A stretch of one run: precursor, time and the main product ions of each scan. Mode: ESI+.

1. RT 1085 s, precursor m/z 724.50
518.298, Intensität 0.20;
560.315, Intensität 0.28;
704.513, Intensität 0.66;
705.509, Intensität 0.21;
706.512, Intensität 0.13;
709.416, Intensität 1.00;
710.422, Intensität 0.33;
711.415, Intensität 0.20;
713.390, Intensität 0.15;
715.480, Intensität 0.19

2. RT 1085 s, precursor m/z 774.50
520.319, Intensität 0.16;
560.316, Intensität 0.19;
753.442, Intensität 1.00;
754.446, Intensität 0.48;
755.448, Intensität 0.30;
758.216, Intensität 0.33;
759.222, Intensität 0.20;
759.486, Intensität 0.19;
760.231, Intensität 0.26;
769.475, Intensität 0.40

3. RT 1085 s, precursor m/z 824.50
518.303, Intensität 0.80;
520.310, Intensität 0.54;
560.314, Intensität 0.79;
803.466, Intensität 0.41;
804.568, Intensität 0.66;
805.573, Intensität 0.54;
813.465, Intensität 0.33;
820.564, Intensität 1.00;
821.563, Intensität 0.31;
824.492, Intensität 0.50

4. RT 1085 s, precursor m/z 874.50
518.304, Intensität 0.99;
519.310, Intensität 0.25;
520.321, Intensität 0.59;
544.341, Intensität 0.32;
560.315, Intensität 1.00;
857.530, Intensität 0.40;
858.589, Intensität 0.25;
863.476, Intensität 0.25;
864.589, Intensität 0.54;
868.485, Intensität 0.24

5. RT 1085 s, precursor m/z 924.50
502.326, Intensität 0.38;
504.345, Intensität 0.40;
518.304, Intensität 0.99;
520.314, Intensität 0.60;
544.335, Intensität 0.28;
560.311, Intensität 1.00;
676.400, Intensität 0.28;
904.510, Intensität 0.42;
908.605, Intensität 0.28;
922.011, Intensität 0.41

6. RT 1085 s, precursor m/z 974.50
502.326, Intensität 0.38;
518.298, Intensität 1.00;
519.296, Intensität 0.24;
520.308, Intensität 0.84;
544.344, Intensität 0.43;
545.346, Intensität 0.22;
560.315, Intensität 0.88;
950.553, Intensität 0.25;
958.154, Intensität 0.34;
972.652, Intensität 0.73

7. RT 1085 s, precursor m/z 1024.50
518.299, Intensität 0.86;
519.307, Intensität 0.26;
520.308, Intensität 0.83;
522.342, Intensität 0.27;
544.343, Intensität 0.27;
560.306, Intensität 1.00;
561.326, Intensität 0.34;
1001.675, Intensität 0.36;
1002.667, Intensität 0.24;
1003.701, Intensität 0.24

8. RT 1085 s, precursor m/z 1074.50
518.303, Intensität 0.79;
520.324, Intensität 0.67;
544.337, Intensität 0.61;
560.310, Intensität 1.00;
561.303, Intensität 0.39;
1057.440, Intensität 0.30;
1057.712, Intensität 0.41;
1059.528, Intensität 0.61;
1061.534, Intensität 0.36;
1068.534, Intensität 0.31

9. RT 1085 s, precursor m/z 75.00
51.022, Intensität 0.06;
53.040, Intensität 0.10;
55.054, Intensität 0.11;
58.039, Intensität 0.07;
58.065, Intensität 0.13;
59.050, Intensität 1.00;
60.050, Intensität 0.11;
60.082, Intensität 0.11;
61.028, Intensität 0.08;
69.045, Intensität 0.15

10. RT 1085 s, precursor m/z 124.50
58.065, Intensität 0.54;
59.049, Intensität 0.40;
59.073, Intensität 0.26;
65.040, Intensität 0.20;
72.082, Intensität 0.22;
73.064, Intensität 0.33;
107.070, Intensität 0.16;
118.087, Intensität 1.00;
121.029, Intensität 0.17;
122.098, Intensität 0.18

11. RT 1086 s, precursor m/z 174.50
91.055, Intensität 0.21;
117.063, Intensität 0.19;
130.072, Intensität 0.18;
133.066, Intensität 0.19;
135.044, Intensität 0.40;
135.105, Intensität 0.24;
149.024, Intensität 0.53;
157.089, Intensität 0.26;
158.155, Intensität 1.00;
163.123, Intensität 0.20

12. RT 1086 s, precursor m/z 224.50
69.069, Intensität 0.23;
149.022, Intensität 0.83;
159.065, Intensität 0.24;
177.054, Intensität 0.22;
204.136, Intensität 0.35;
205.158, Intensität 1.00;
207.168, Intensität 0.27;
217.102, Intensität 0.22;
219.173, Intensität 0.29;
220.181, Intensität 0.42

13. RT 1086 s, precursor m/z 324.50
88.076, Intensität 0.20;
106.084, Intensität 0.31;
112.893, Intensität 0.17;
147.080, Intensität 0.96;
247.137, Intensität 0.17;
255.230, Intensität 0.30;
304.299, Intensität 0.79;
316.284, Intensität 1.00;
317.116, Intensität 0.19;
317.285, Intensität 0.25

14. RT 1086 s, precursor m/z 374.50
147.077, Intensität 0.33;
149.023, Intensität 1.00;
267.000, Intensität 0.27;
303.228, Intensität 0.26;
333.270, Intensität 0.28;
335.277, Intensität 0.25;
354.239, Intensität 0.65;
355.068, Intensität 0.37;
363.295, Intensität 0.37;
371.315, Intensität 0.27

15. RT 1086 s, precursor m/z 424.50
266.284, Intensität 0.27;
279.230, Intensität 0.80;
367.299, Intensität 0.33;
377.281, Intensität 0.25;
395.294, Intensität 1.00;
396.295, Intensität 0.33;
407.279, Intensität 0.31;
407.329, Intensität 0.28;
410.301, Intensität 0.23;
413.301, Intensität 0.56

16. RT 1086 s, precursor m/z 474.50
86.096, Intensität 0.26;
104.107, Intensität 1.00;
125.000, Intensität 0.43;
166.063, Intensität 0.27;
181.026, Intensität 0.38;
184.074, Intensität 0.88;
240.100, Intensität 0.44;
429.338, Intensität 0.40;
445.118, Intensität 0.25;
447.348, Intensität 0.49

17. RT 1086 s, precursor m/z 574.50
104.105, Intensität 0.11;
227.202, Intensität 0.10;
489.314, Intensität 0.13;
501.238, Intensität 0.24;
555.326, Intensität 0.07;
560.308, Intensität 1.00;
561.316, Intensität 0.43;
562.306, Intensität 0.25;
563.206, Intensität 0.30;
563.328, Intensität 0.07

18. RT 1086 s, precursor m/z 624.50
227.201, Intensität 0.36;
355.072, Intensität 0.57;
560.312, Intensität 0.33;
607.228, Intensität 0.55;
610.184, Intensität 1.00;
611.190, Intensität 0.54;
612.185, Intensität 0.41;
616.183, Intensität 0.29;
616.463, Intensität 0.40;
621.359, Intensität 0.69

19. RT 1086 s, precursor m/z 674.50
227.200, Intensität 0.16;
429.088, Intensität 0.17;
616.172, Intensität 0.21;
660.488, Intensität 0.80;
661.484, Intensität 0.28;
663.429, Intensität 0.17;
665.385, Intensität 1.00;
666.393, Intensität 0.31;
667.384, Intensität 0.17;
671.458, Intensität 0.31

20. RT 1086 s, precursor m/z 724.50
227.202, Intensität 0.18;
560.311, Intensität 0.18;
704.513, Intensität 0.54;
705.508, Intensität 0.21;
706.341, Intensität 0.17;
706.497, Intensität 0.15;
709.415, Intensität 1.00;
710.413, Intensität 0.45;
711.416, Intensität 0.23;
715.494, Intensität 0.22

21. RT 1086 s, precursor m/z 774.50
518.300, Intensität 0.14;
560.314, Intensität 0.25;
753.442, Intensität 1.00;
754.435, Intensität 0.48;
755.434, Intensität 0.18;
758.232, Intensität 0.38;
759.218, Intensität 0.27;
761.229, Intensität 0.22;
769.463, Intensität 0.49;
770.479, Intensität 0.21

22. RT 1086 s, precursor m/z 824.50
502.335, Intensität 0.51;
518.299, Intensität 0.82;
544.341, Intensität 0.22;
560.312, Intensität 1.00;
561.316, Intensität 0.33;
803.547, Intensität 0.32;
804.574, Intensität 0.67;
805.581, Intensität 0.28;
820.582, Intensität 0.57;
821.572, Intensität 0.29

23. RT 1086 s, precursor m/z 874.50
502.329, Intensität 0.36;
518.303, Intensität 0.75;
520.324, Intensität 0.37;
560.312, Intensität 1.00;
851.463, Intensität 0.28;
853.493, Intensität 0.29;
855.536, Intensität 0.29;
862.486, Intensität 0.30;
864.595, Intensität 0.37;
869.503, Intensität 0.30

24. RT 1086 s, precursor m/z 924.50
518.303, Intensität 0.98;
519.316, Intensität 0.31;
520.317, Intensität 0.74;
560.315, Intensität 0.88;
561.320, Intensität 0.30;
905.518, Intensität 1.00;
906.261, Intensität 0.32;
906.527, Intensität 0.68;
914.558, Intensität 0.35;
922.006, Intensität 0.41

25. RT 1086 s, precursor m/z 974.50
502.328, Intensität 0.53;
504.336, Intensität 0.32;
518.296, Intensität 1.00;
520.309, Intensität 0.54;
544.336, Intensität 0.34;
560.310, Intensität 0.69;
950.559, Intensität 0.44;
951.554, Intensität 0.65;
959.668, Intensität 0.38;
972.649, Intensität 0.58

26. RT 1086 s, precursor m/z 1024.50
518.303, Intensität 1.00;
519.307, Intensität 0.25;
520.310, Intensität 0.53;
522.337, Intensität 0.29;
544.332, Intensität 0.48;
560.311, Intensität 0.97;
561.314, Intensität 0.38;
563.195, Intensität 0.29;
1001.654, Intensität 0.27;
1016.658, Intensität 0.40

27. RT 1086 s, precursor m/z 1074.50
518.302, Intensität 0.50;
520.321, Intensität 0.47;
560.314, Intensität 1.00;
561.318, Intensität 0.20;
1056.585, Intensität 0.26;
1059.779, Intensität 0.24;
1064.657, Intensität 0.19;
1067.588, Intensität 0.21;
1068.613, Intensität 0.25;
1069.550, Intensität 0.24

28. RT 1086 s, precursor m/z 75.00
53.003, Intensität 0.10;
53.040, Intensität 0.08;
55.055, Intensität 0.05;
59.049, Intensität 1.00;
60.043, Intensität 0.08;
60.081, Intensität 0.12;
61.030, Intensität 0.11;
69.044, Intensität 0.27;
70.065, Intensität 0.10;
72.081, Intensität 0.08

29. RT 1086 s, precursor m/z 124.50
58.066, Intensität 0.36;
59.050, Intensität 0.40;
59.073, Intensität 0.21;
65.039, Intensität 0.21;
72.081, Intensität 0.16;
73.066, Intensität 0.31;
108.081, Intensität 0.15;
118.087, Intensität 1.00;
119.089, Intensität 0.18;
122.096, Intensität 0.20

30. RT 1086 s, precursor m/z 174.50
73.063, Intensität 0.22;
105.067, Intensität 0.19;
135.040, Intensität 0.32;
149.023, Intensität 0.50;
151.099, Intensität 0.21;
152.138, Intensität 0.18;
158.154, Intensität 1.00;
162.114, Intensität 0.19;
170.097, Intensität 0.18;
171.150, Intensität 0.15

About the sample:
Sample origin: Homo sapiens
Mass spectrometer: TripleTOF 5600+
Study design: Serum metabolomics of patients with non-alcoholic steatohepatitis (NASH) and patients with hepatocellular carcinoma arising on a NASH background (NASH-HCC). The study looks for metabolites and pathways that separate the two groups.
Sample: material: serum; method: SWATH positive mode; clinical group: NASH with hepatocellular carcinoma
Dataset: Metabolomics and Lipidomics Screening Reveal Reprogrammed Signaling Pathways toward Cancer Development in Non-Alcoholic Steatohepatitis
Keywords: NASH, HCC, Cancer, Metabolomics
Accession: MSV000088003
